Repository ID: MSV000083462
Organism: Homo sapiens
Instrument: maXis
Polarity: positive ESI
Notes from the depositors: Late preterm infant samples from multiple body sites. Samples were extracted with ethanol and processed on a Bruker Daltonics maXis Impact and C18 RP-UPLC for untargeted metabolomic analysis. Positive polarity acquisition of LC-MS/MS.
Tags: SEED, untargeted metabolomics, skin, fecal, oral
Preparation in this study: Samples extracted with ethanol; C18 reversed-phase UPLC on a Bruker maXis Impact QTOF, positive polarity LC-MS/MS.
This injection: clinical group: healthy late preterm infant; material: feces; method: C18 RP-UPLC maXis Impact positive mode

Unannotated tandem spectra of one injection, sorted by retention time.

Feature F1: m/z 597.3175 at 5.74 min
125.0945	4
211.0916	6
227.1260	6
283.1499	3
319.1390	3
387.2335	4
407.0494	3
409.2152	21
410.2153	5
437.2128	8
438.2064	3
595.2584	3
595.3409	21
597.3201	100

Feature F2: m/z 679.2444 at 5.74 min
335.2136	2
337.1018	50
338.1075	10
363.1722	3
365.1321	100
366.1353	18
367.1353	3
367.1866	2
367.2007	2
677.4267	2

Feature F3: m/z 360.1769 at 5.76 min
105.0326	100
121.0250	11
125.0939	7
163.0736	97
164.0770	8
179.0662	11
197.0119	5
215.0162	6
235.0922	4

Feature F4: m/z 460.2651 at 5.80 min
81.0703	6
97.1020	6
107.0846	16
119.0841	100
120.0869	14
135.0793	65
136.0818	8
149.0076	6
149.0579	9
245.0719	8
457.2674	13
457.3107	31
458.2826	6
458.3107	10

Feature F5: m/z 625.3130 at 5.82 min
211.0914	2
393.9673	2
437.2097	8
475.9882	2
477.9852	5
540.0010	12
541.0044	2
558.0125	4
622.0225	100
623.0262	25
625.3119	25

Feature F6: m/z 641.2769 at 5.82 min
189.1114	5
227.1259	53
228.1281	7
245.0676	11
263.0770	19
301.0938	11
337.1025	12
415.1551	11
416.1630	5
453.1756	75
454.1789	22
471.1847	37
472.1863	13
641.2780	100

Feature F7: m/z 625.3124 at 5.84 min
393.9648	2
437.2105	3
455.9825	2
475.9872	3
477.9832	4
539.9996	12
541.0018	2
558.0106	4
622.0220	100
623.0252	26
625.3132	11

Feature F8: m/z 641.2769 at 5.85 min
149.0568	8
227.1252	70
245.0673	8
263.0782	28
301.0910	8
331.1833	8
335.2196	11
337.1016	21
453.1746	80
454.1731	17
471.1859	35
472.1909	11
639.3279	13
641.2787	100

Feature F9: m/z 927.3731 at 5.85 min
305.1874	2
365.2065	4
366.2110	2
425.2266	2
485.2505	1
627.2672	2
687.2944	2
747.3182	3
807.3331	7
808.3375	3
867.3538	22
868.3584	10
869.3596	3
927.3755	100

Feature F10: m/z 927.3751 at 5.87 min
305.1863	2
365.2057	4
366.2090	2
425.2277	3
426.2334	2
687.2932	2
747.3113	3
748.3157	2
807.3333	8
808.3388	3
867.3557	24
868.3565	12
869.3569	3
927.3744	100

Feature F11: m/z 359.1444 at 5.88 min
95.0854	3
99.0454	4
105.0322	100
106.0370	12
107.0856	3
121.0268	88
122.0317	4
149.0564	6
163.0736	96
164.0755	7
179.0685	72
180.0711	6
215.0214	4
357.1967	3

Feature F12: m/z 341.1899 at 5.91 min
95.0839	4
105.0325	100
106.0344	3
109.1007	3
121.1005	3
135.1160	3
145.0968	2
149.0591	4
163.0733	73
164.0722	3
259.1607	3
269.1260	2
285.1256	6
341.1892	29

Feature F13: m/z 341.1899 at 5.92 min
81.0696	4
105.0319	100
119.0833	4
121.0968	3
123.1122	3
135.1128	3
137.0940	4
149.0590	6
155.1051	4
163.0730	94
164.0750	4
285.1344	3
341.1905	15

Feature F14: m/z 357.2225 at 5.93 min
79.0539	6
85.0285	8
95.0845	7
105.0325	100
121.0278	64
122.0294	6
133.0639	9
149.0580	7
163.0741	100
164.0792	6
179.0686	67
355.1768	6
355.2294	6
355.2732	8

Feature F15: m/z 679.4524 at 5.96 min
335.2133	6
336.2177	3
337.1004	48
338.1044	10
363.1171	4
365.1320	100
365.1832	4
365.2240	8
366.1346	25
367.1416	5
367.2046	21
368.2102	3
677.4382	3
679.4530	96

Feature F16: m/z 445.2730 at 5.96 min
113.9612	15
131.9719	10
133.1004	7
149.0574	7
233.0782	4
443.2293	6
443.2898	7
443.3355	6
445.2717	100

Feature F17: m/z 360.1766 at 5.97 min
91.0544	4
105.0329	100
106.0353	8
109.0988	6
121.0276	27
137.0939	6
149.0572	22
150.0603	6
163.0745	82
164.0767	9
179.0696	35
180.0760	8
189.1068	5
201.1478	6

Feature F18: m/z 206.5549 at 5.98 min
56.9649	4
77.0373	18
95.0486	28
105.0334	100
106.0366	9
116.9984	5
150.9830	11
160.9895	15
179.0010	50
197.0093	78
198.0150	4

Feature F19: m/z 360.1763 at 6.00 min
95.0832	4
105.0325	35
119.0853	6
121.0283	18
127.1116	4
149.0585	100
150.0620	13
163.0744	19
177.1639	5
179.0679	8
201.1463	15
217.1434	4

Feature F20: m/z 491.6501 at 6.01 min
105.0324	38
149.0579	64
150.0612	7
178.9996	4
197.0098	7
215.0199	10
267.0505	6
285.0612	9
334.0925	100
335.0952	13
371.0759	13
389.0864	9
475.1008	28
476.1043	8

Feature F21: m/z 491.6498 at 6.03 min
105.0322	38
149.0579	61
150.0609	6
178.9995	4
197.0100	7
215.0200	11
267.0507	6
285.0607	8
334.0924	100
335.0955	13
371.0755	12
389.0862	9
475.1006	29
476.1039	8

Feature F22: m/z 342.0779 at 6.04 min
95.0485	6
105.0324	100
106.0361	5
149.0580	59
150.0628	6
150.9832	15
163.0728	15
168.9925	8
176.9976	5
195.0089	9
212.9818	15
238.9963	17
265.0106	6
283.0220	20

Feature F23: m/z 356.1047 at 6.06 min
105.0320	48
149.0578	100
150.0614	4
179.0007	4
197.0087	8
215.0202	13
267.0508	3
285.0585	4
311.0760	6

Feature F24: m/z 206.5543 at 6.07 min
77.0373	8
95.0484	22
105.0328	100
106.0350	7
150.9825	12
160.9890	29
168.9920	14
178.9989	63
180.0054	8
197.0101	94

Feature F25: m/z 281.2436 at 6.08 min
67.0536	22
69.0697	28
81.0691	54
83.0848	27
93.0680	25
95.0845	100
105.0685	30
107.0847	48
109.1004	42
119.0830	30
123.1156	35
133.1000	51
147.1127	29
161.1306	22

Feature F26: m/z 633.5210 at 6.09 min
97.0991	7
111.1148	7
149.0575	100
150.0606	10
155.1402	8
165.1240	7
179.1404	7
245.2225	18
253.2487	7
263.2333	33
281.2435	54
282.2466	11
299.2541	42
300.2573	8

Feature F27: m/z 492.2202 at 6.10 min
105.0319	46
149.0578	71
150.0617	8
197.0096	8
215.0197	11
267.0491	7
285.0601	9
334.0921	100
335.0960	11
371.0734	11
373.2209	10
389.0862	11
475.1002	27
476.1036	8

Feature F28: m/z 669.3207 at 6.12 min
337.1001	6
338.1014	3
351.1591	12
351.6585	5
353.0709	4
353.1963	5
355.2119	14
371.2050	13
373.2206	100
374.2238	20
391.2305	35
392.2342	6
667.2936	3
669.3237	16

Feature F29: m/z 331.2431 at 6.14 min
105.0320	33
106.0353	3
149.0576	100
150.0610	11
197.0086	3
215.0197	4

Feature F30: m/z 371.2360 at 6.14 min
83.0842	7
97.0990	20
105.0333	9
107.0839	7
125.0939	34
127.1129	8
135.0795	7
149.0583	26
189.1104	11
227.0547	7
245.0679	17
263.0750	12
319.1016	7
371.2349	100
